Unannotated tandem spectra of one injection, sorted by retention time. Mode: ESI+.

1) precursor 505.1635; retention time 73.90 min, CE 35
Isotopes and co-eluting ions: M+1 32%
253.1437, 78 / 301.1091, 100 / 313.3356, 12 / 342.7858, 6 / 347.1479, 5 /
372.3183, 6 / 377.3071, 6 / 387.3472, 7 / 405.3495, 9 / 431.4283, 7 /
460.1453, 10 / 462.4423, 8 / 469.7595, 14 / 486.2939, 10 / 487.2637, 43 /
488.1396, 9 / 489.0862, 9 / 493.0193, 7

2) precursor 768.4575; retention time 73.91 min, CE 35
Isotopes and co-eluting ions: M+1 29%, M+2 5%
234.9470, 99 / 236.9796, 87 / 251.9924, 54 / 253.1945, 41 / 263.1794, 48 /
265.0543, 100 / 278.9955, 44 / 307.0778, 45 / 311.0395, 40 / 322.9906, 60 /
324.2095, 56 / 366.9726, 58 / 390.2263, 41 / 455.1247, 36 / 472.1868, 40 /
638.3870, 45 / 710.2983, 65 / 752.1148, 59

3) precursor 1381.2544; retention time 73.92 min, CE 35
1110.7551, 100 / 1177.4214, 25

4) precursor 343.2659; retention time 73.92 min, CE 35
307.2423, 5 / 324.2661, 4 / 325.3305, 100

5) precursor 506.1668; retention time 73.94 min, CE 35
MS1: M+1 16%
149.0512, 10 / 252.8334, 18 / 254.0994, 19 / 299.7201, 13 / 301.1606, 48 /
302.0479, 52 / 372.0153, 22 / 396.1095, 14 / 401.3311, 12 / 411.0030, 15 /
414.3214, 10 / 439.1769, 10 / 443.0523, 12 / 445.2488, 13 / 460.6610, 10 /
487.0312, 33 / 488.0164, 100 / 489.3542, 10

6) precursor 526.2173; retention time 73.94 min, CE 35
264.3110, 29 / 312.2218, 40 / 355.8093, 38 / 390.3453, 37 / 400.8571, 24 /
409.7516, 36 / 419.4739, 59 / 428.3481, 29 / 437.3441, 39 / 438.9851, 29 /
439.8561, 37 / 466.1500, 23 / 468.2085, 93 / 474.5220, 48 / 476.2825, 22 /
480.5681, 22 / 495.3616, 22 / 508.8195, 100

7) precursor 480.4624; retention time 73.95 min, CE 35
184.0762, 9 / 199.1035, 11 / 243.0831, 16 / 309.2768, 12 / 337.2673, 16 /
345.6589, 11 / 366.1953, 8 / 377.3282, 12 / 390.3325, 14 / 392.3822, 24 /
411.2412, 11 / 420.1919, 11 / 421.7104, 19 / 423.4033, 38 / 434.2676, 13 /
448.4806, 27 / 462.2815, 100 / 463.5209, 20

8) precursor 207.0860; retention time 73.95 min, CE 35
88.9341, 11 / 111.1270, 6 / 129.0156, 29 / 133.0644, 30 / 144.9299, 27 /
146.9658, 26 / 149.1977, 13 / 150.9898, 68 / 161.0551, 18 / 164.9962, 26 /
175.2018, 13 / 176.0221, 56 / 177.0436, 21 / 179.0433, 44 / 188.9961, 100 /
190.2136, 8 / 191.1997, 10 / 192.1069, 20

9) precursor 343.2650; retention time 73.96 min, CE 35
307.1674, 5 / 325.2348, 100

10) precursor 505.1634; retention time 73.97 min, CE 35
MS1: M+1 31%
216.2081, 19 / 253.0507, 71 / 254.2021, 37 / 255.1999, 14 / 277.9107, 13 /
301.1544, 21 / 302.0373, 58 / 310.3154, 20 / 313.3029, 26 / 321.0932, 25 /
356.3491, 14 / 358.1794, 18 / 438.9914, 14 / 442.9236, 20 / 462.2089, 18 /
470.7445, 24 / 487.4408, 19 / 488.3007, 100

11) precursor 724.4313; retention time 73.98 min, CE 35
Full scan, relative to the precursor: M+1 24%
218.9852, 33 / 234.9543, 64 / 251.0945, 73 / 263.0948, 27 / 272.3413, 15 /
279.0103, 100 / 321.2769, 77 / 323.0571, 49 / 365.1586, 25 / 367.0168, 50 /
411.2249, 32 / 455.0204, 30 / 464.3119, 18 / 499.1931, 21 / 516.7446, 15 /
688.9621, 51 / 706.2612, 60 / 707.1219, 22

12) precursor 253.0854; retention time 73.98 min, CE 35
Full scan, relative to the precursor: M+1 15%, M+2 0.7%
129.0080, 7 / 129.9883, 21 / 131.0788, 5 / 150.9468, 73 / 152.0042, 100 /
152.9806, 55 / 168.1434, 6 / 180.0503, 7 / 184.1420, 5 / 194.9830, 8 /
198.1539, 7 / 210.2198, 6 / 226.1680, 16 / 227.1734, 12 / 237.1484, 21 /
238.1915, 6 / 239.1735, 26 / 240.0064, 15

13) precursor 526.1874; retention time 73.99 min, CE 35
239.0383, 63 / 293.9240, 29 / 381.3244, 55 / 384.3886, 40 / 389.1031, 40 /
392.1608, 41 / 407.4257, 100 / 430.9930, 45 / 438.1334, 41 / 449.2646, 38 /
452.0719, 93 / 466.4431, 36 / 467.8125, 54 / 477.3402, 53 / 480.3094, 100 /
495.5700, 64 / 508.4185, 99 / 509.3361, 94

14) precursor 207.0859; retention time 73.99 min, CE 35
68.9257, 10 / 88.9663, 20 / 110.9563, 14 / 128.9324, 34 / 133.0733, 36 /
145.0381, 29 / 146.9106, 28 / 148.9220, 8 / 151.0233, 91 / 161.1874, 11 /
165.1033, 7 / 175.1268, 10 / 176.0626, 30 / 177.1716, 14 / 179.0979, 20 /
189.1284, 100 / 190.9563, 8 / 192.1367, 8

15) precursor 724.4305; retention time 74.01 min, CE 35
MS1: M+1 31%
218.8602, 73 / 235.0538, 100 / 251.0252, 77 / 263.0668, 81 / 278.8190, 74 /
295.0127, 51 / 306.8095, 28 / 309.1881, 25 / 321.1497, 48 / 322.6697, 39 /
350.9922, 21 / 367.0328, 62 / 394.8862, 16 / 411.0377, 47 / 498.9434, 26 /
620.6567, 20 / 687.7119, 20 / 688.6457, 84

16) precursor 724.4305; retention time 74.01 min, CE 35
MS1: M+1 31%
208.1057, 22 / 219.0929, 38 / 235.0031, 79 / 251.1110, 74 / 252.0535, 23 /
263.0723, 34 / 278.8795, 100 / 280.2082, 22 / 294.7496, 26 / 321.0275, 24 /
367.2249, 36 / 368.1483, 28 / 411.0669, 63 / 565.4792, 22 / 647.5308, 31 /
688.6326, 35 / 706.8959, 33 / 707.6019, 30

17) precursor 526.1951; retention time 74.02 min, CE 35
287.1140, 20 / 293.6785, 42 / 336.9537, 20 / 354.3101, 25 / 359.4456, 33 /
381.7256, 21 / 385.8027, 20 / 396.1918, 37 / 413.3419, 38 / 438.2264, 44 /
449.0506, 31 / 464.3270, 29 / 476.9871, 20 / 490.8969, 43 / 502.8884, 28 /
507.6920, 53 / 508.3381, 100 / 511.2825, 28

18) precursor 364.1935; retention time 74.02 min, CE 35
121.9241, 100 / 243.2076, 31 / 275.2257, 20 / 346.1103, 18 / 347.0412, 6

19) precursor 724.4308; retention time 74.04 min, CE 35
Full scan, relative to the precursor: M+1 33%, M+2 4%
218.9575, 26 / 220.0190, 20 / 234.9910, 37 / 251.0509, 49 / 252.0739, 22 /
262.9409, 48 / 263.9114, 38 / 278.8424, 100 / 308.1382, 15 / 350.8088, 25 /
367.0778, 43 / 411.0842, 24 / 411.9916, 34 / 456.3447, 18 / 498.8857, 20 /
665.3235, 16 / 688.9861, 58 / 707.5804, 41

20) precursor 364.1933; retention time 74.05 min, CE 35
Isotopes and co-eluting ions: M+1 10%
121.9828, 100 / 243.1311, 33 / 275.1243, 22 / 346.2798, 17

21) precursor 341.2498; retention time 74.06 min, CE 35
247.1213, 4 / 323.2215, 100

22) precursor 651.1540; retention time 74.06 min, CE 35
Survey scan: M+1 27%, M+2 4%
271.1139, 94 / 272.1469, 100 / 402.9712, 5 / 434.1821, 5 / 476.1827, 5 /
519.1807, 21 / 520.1666, 95 / 633.4716, 5

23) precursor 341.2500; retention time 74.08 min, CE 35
247.2491, 5 / 323.2123, 100

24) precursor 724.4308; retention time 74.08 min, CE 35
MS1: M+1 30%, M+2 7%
208.8614, 52 / 221.1901, 51 / 234.9381, 69 / 252.2330, 75 / 252.9354, 48 /
264.0355, 36 / 265.0152, 76 / 278.9313, 100 / 280.0192, 43 / 323.0576, 54 /
367.1860, 67 / 371.2636, 43 / 410.9863, 45 / 456.1265, 56 / 496.1615, 41 /
599.1920, 45 / 690.6595, 53 / 707.9951, 64

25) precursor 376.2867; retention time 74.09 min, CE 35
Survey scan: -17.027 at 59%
120.9256, 10 / 147.0915, 12 / 165.1266, 15 / 170.9531, 20 / 194.1974, 10 /
264.1170, 23 / 296.9824, 15 / 316.3029, 15 / 319.3576, 21 / 320.1118, 19 /
327.1038, 12 / 330.1395, 31 / 335.2416, 11 / 340.3091, 13 / 341.2519, 24 /
351.3716, 28 / 358.2747, 100 / 359.1266, 39

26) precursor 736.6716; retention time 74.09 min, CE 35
271.2559, 90 / 452.2449, 20 / 453.1608, 23 / 519.2923, 31 / 543.4051, 19 /
561.5807, 21 / 564.2889, 47 / 573.9799, 63 / 589.9194, 44 / 605.1475, 57 /
606.5079, 27 / 615.7711, 22 / 623.5256, 24 / 690.0262, 26 / 700.5991, 18 /
708.6735, 26 / 715.9655, 92 / 718.3272, 100

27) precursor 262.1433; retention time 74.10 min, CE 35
146.0612, 10 / 202.1443, 30 / 203.2343, 10 / 206.0547, 100 / 247.1193, 63

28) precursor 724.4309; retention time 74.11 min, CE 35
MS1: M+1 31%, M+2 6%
235.0048, 75 / 235.8860, 32 / 251.1383, 39 / 252.0579, 27 / 263.0985, 38 /
264.2908, 41 / 279.0654, 47 / 281.2315, 35 / 309.0131, 100 / 325.1735, 26 /
351.0499, 35 / 352.1530, 28 / 353.1382, 45 / 368.2559, 27 / 411.0799, 82 /
412.2189, 41 / 689.6208, 59 / 708.1309, 71

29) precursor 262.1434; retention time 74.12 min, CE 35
145.9528, 9 / 202.0294, 29 / 203.1043, 13 / 206.0297, 100 / 247.0521, 65

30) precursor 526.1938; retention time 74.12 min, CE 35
295.0047, 20 / 312.1100, 22 / 338.2065, 18 / 353.3455, 31 / 362.8045, 33 /
371.3426, 21 / 377.2016, 19 / 395.4465, 34 / 403.9619, 19 / 408.1877, 24 /
409.1155, 20 / 413.4778, 27 / 452.3293, 27 / 465.4578, 32 / 467.3510, 39 /
471.1373, 26 / 507.6141, 39 / 508.4081, 100

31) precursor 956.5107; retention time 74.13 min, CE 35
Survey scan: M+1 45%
673.4109, 5 / 705.4446, 9 / 776.3560, 6 / 794.3669, 100 / 920.3951, 6

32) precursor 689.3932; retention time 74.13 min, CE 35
265.0303, 14 / 295.3570, 14 / 309.0920, 63 / 355.3507, 29 / 379.2084, 24 /
429.7236, 22 / 451.2201, 16 / 507.3893, 16 / 509.2592, 30 / 510.0452, 23 /
542.5080, 14 / 559.3073, 21 / 573.3455, 21 / 615.5062, 28 / 644.8160, 47 /
657.0701, 74 / 661.2634, 34 / 671.4639, 100

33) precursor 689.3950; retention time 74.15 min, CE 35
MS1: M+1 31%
226.9493, 51 / 271.2183, 45 / 337.1852, 33 / 359.1647, 23 / 385.2419, 27 /
395.2736, 48 / 399.3482, 32 / 525.4653, 26 / 545.1253, 25 / 555.3849, 65 /
558.9504, 57 / 571.0899, 46 / 573.6022, 47 / 608.8716, 27 / 629.1918, 37 /
645.1897, 80 / 670.6706, 59 / 671.5439, 100

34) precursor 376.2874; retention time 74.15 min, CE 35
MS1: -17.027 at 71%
218.7732, 4 / 221.0468, 4 / 319.1517, 22 / 334.9825, 7 / 336.1684, 5 /
340.7693, 11 / 358.3575, 100 / 359.3759, 12 / 366.7577, 13

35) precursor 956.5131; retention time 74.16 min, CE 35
673.3152, 7 / 705.4194, 11 / 776.4413, 5 / 794.4470, 100 / 920.2941, 6

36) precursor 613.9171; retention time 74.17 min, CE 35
213.0746, 24 / 237.1988, 19 / 253.0211, 26 / 283.2422, 21 / 327.2183, 16 /
353.0524, 44 / 395.0709, 25 / 401.1876, 16 / 409.3022, 18 / 437.2054, 18 /
441.3976, 15 / 522.1038, 24 / 539.2342, 25 / 553.2137, 39 / 554.4574, 50 /
569.2297, 32 / 581.2339, 47 / 595.4548, 100

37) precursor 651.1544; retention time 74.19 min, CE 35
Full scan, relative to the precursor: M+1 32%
271.0521, 95 / 272.1596, 95 / 434.1780, 7 / 476.0014, 9 / 502.1479, 6 /
519.1440, 32 / 520.1821, 100 / 565.5117, 6 / 566.1831, 5 / 634.3895, 6

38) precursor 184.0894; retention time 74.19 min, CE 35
127.8678, 9 / 129.9131, 6 / 137.9598, 10 / 142.0481, 6 / 142.9231, 9 /
148.0414, 32 / 156.0840, 6 / 165.9780, 100

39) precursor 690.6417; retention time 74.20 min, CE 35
285.2668, 19 / 303.0826, 25 / 309.2960, 35 / 310.2945, 24 / 356.1064, 25 /
371.3448, 22 / 420.0698, 23 / 553.9901, 18 / 573.4179, 36 / 589.3467, 20 /
611.1907, 19 / 630.7363, 31 / 644.1036, 27 / 647.3730, 19 / 658.4948, 88 /
666.0817, 31 / 672.3010, 100 / 672.9731, 36

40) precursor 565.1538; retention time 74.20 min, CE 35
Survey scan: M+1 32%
271.0701, 100 / 432.9872, 52

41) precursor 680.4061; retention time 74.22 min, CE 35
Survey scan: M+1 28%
206.9472, 23 / 219.0583, 30 / 235.1031, 50 / 251.0526, 100 / 263.0459, 32 /
277.1830, 25 / 279.1029, 30 / 322.8936, 30 / 337.0879, 13 / 351.0280, 22 /
367.2086, 38 / 386.2330, 15 / 394.9465, 25 / 410.8368, 19 / 412.8860, 17 /
549.3652, 15 / 644.9427, 71 / 661.8344, 24

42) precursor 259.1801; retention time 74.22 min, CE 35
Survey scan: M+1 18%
143.9781, 66 / 145.0646, 100 / 160.9801, 38 / 162.0608, 63 / 218.9191, 6 /
242.1780, 13 / 243.2099, 81

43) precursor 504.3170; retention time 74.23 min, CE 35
189.8195, 9 / 214.9780, 16 / 245.8944, 11 / 252.2269, 11 / 281.0270, 10 /
325.3510, 47 / 363.1531, 12 / 423.8492, 14 / 426.6916, 15 / 432.3304, 24 /
441.3947, 11 / 446.2295, 11 / 460.0443, 24 / 463.7183, 9 / 468.5164, 8 /
469.3302, 28 / 486.4784, 100 / 487.3072, 16

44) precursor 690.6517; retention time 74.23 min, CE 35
248.1912, 41 / 396.7604, 47 / 459.3011, 27 / 462.3262, 27 / 494.2266, 32 /
499.2661, 28 / 508.2147, 43 / 558.8973, 26 / 591.6043, 26 / 597.3447, 48 /
637.4706, 54 / 645.8705, 51 / 648.0672, 27 / 653.9933, 45 / 654.6249, 26 /
656.3978, 33 / 672.3668, 100 / 673.3433, 58

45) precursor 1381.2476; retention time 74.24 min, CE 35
846.3887, 100 / 1175.4447, 62

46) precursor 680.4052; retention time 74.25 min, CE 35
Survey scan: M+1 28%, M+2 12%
191.0055, 21 / 206.9795, 50 / 218.9337, 37 / 234.9898, 90 / 251.0681, 100 /
263.1367, 65 / 279.1159, 44 / 294.8465, 17 / 323.0052, 69 / 350.8706, 27 /
353.1501, 16 / 367.0599, 82 / 394.8102, 28 / 411.1102, 20 / 455.2814, 22 /
644.4421, 20 / 645.1492, 58 / 662.4570, 22

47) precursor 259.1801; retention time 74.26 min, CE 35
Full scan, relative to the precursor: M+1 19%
144.0177, 65 / 145.0801, 100 / 160.9514, 37 / 162.0319, 73 / 242.0904, 9 /
243.2228, 76

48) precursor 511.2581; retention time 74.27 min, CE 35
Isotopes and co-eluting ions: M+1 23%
195.1063, 12 / 209.2019, 12 / 253.0409, 16 / 293.2858, 38 / 307.3574, 9 /
323.0404, 13 / 329.2253, 15 / 351.3109, 15 / 404.3450, 13 / 409.3428, 10 /
411.1611, 9 / 423.2789, 17 / 437.2953, 30 / 450.5342, 25 / 451.3640, 36 /
453.3919, 21 / 460.9800, 15 / 493.2774, 100

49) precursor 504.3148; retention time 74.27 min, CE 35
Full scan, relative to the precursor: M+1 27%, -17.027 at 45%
233.2592, 33 / 281.1294, 10 / 307.3121, 20 / 325.2334, 85 / 336.1598, 11 /
355.0415, 9 / 391.0238, 10 / 402.3550, 17 / 406.2518, 12 / 411.8532, 10 /
429.7460, 11 / 463.0691, 10 / 468.2291, 26 / 469.3377, 72 / 484.7319, 18 /
486.4406, 100 / 487.1804, 48 / 494.5799, 12

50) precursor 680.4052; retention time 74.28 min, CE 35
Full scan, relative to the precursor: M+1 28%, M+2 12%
207.1364, 5 / 219.1132, 7 / 234.9787, 8 / 251.1474, 8 / 252.0172, 5 /
263.1281, 9 / 278.8390, 9 / 286.0935, 13 / 301.1750, 100 / 323.1075, 6 /
367.1118, 11 / 368.0784, 6 / 411.2231, 6 / 462.9094, 7 / 549.1005, 39 /
645.0264, 6 / 645.9703, 6 / 663.5718, 5

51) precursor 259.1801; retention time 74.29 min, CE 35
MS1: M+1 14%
143.9822, 100 / 160.9397, 60 / 242.1349, 36

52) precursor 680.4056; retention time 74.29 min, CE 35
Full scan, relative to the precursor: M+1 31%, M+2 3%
207.0648, 10 / 208.0261, 7 / 219.0643, 10 / 234.9856, 17 / 251.0378, 20 /
262.8611, 19 / 278.9763, 10 / 294.9457, 6 / 301.1695, 100 / 307.0674, 5 /
322.8810, 10 / 366.9377, 14 / 463.1258, 8 / 505.0153, 6 / 549.0962, 58 /
644.7075, 8 / 646.0136, 15 / 663.4446, 5

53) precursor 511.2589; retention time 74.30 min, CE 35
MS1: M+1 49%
222.9947, 32 / 264.9138, 25 / 279.2323, 43 / 323.2947, 55 / 347.0329, 20 /
349.3008, 27 / 351.1777, 37 / 365.4296, 19 / 377.4250, 32 / 379.1975, 30 /
421.2051, 22 / 423.2804, 22 / 437.0677, 22 / 449.2484, 47 / 453.1979, 78 /
468.0424, 25 / 493.2303, 100 / 494.4106, 34

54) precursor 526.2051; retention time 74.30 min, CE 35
167.1166, 19 / 262.0433, 25 / 280.3323, 24 / 288.3322, 28 / 352.7000, 29 /
366.3951, 26 / 380.3132, 20 / 395.3398, 20 / 407.4390, 21 / 410.4321, 34 /
411.7020, 18 / 418.9692, 16 / 466.3093, 39 / 468.1943, 27 / 480.1318, 24 /
491.2623, 18 / 508.2556, 100 / 509.0878, 18

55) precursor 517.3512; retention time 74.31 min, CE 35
160.9134, 6 / 179.0782, 8 / 255.0537, 6 / 259.0870, 100 / 267.0654, 10 /
309.2726, 11 / 323.1022, 14 / 366.7395, 7 / 381.2863, 8 / 383.0999, 7 /
441.1334, 7 / 443.1224, 20 / 461.1974, 9 / 471.8438, 7 / 475.8361, 12 /
481.3616, 12 / 487.3168, 7 / 499.2341, 23

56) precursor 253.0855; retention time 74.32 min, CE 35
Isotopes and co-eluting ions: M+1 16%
129.0543, 13 / 150.9772, 100 / 167.1378, 5 / 185.1777, 8 / 196.9953, 4 /
225.1487, 7 / 238.0984, 17

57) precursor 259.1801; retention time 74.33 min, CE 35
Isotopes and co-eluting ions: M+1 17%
144.0498, 100 / 160.9792, 63 / 242.1306, 38

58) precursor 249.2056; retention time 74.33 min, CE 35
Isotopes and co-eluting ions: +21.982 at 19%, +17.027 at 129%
100.9741, 10 / 114.8885, 42 / 116.9247, 21 / 173.0536, 100 / 189.0234, 7 /
203.1199, 6 / 207.0407, 6 / 221.0481, 5 / 231.1454, 25 / 232.0648, 5 /
234.0745, 5

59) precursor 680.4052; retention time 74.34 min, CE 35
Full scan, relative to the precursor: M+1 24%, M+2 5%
208.0923, 28 / 221.1192, 19 / 235.1451, 50 / 250.8345, 24 / 252.0529, 29 /
253.0926, 31 / 301.1346, 100 / 302.1891, 65 / 323.0096, 44 / 324.8726, 22 /
340.9890, 22 / 368.2091, 17 / 369.1041, 21 / 549.8834, 43 / 595.9702, 20 /
645.6978, 47 / 646.7892, 27 / 664.1455, 19

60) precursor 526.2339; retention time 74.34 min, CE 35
174.0542, 13 / 283.3558, 22 / 333.7676, 22 / 355.4261, 17 / 400.2561, 16 /
405.3821, 16 / 408.2969, 28 / 413.4469, 13 / 438.0455, 16 / 440.4019, 19 /
444.9261, 18 / 465.2291, 44 / 467.2320, 50 / 480.2310, 22 / 482.8656, 31 /
490.5412, 44 / 496.4288, 22 / 508.3915, 100

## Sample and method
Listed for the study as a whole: Petroselinum crispum, blank sample
MS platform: LTQ-FT (Thermo Fisher Scientific)
Run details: cultivar: Paramount; treatment: greenhouse grown; tissue: shoot; organism: Petroselinum crispum
Data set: LC-MS analysis of parsley
Accession: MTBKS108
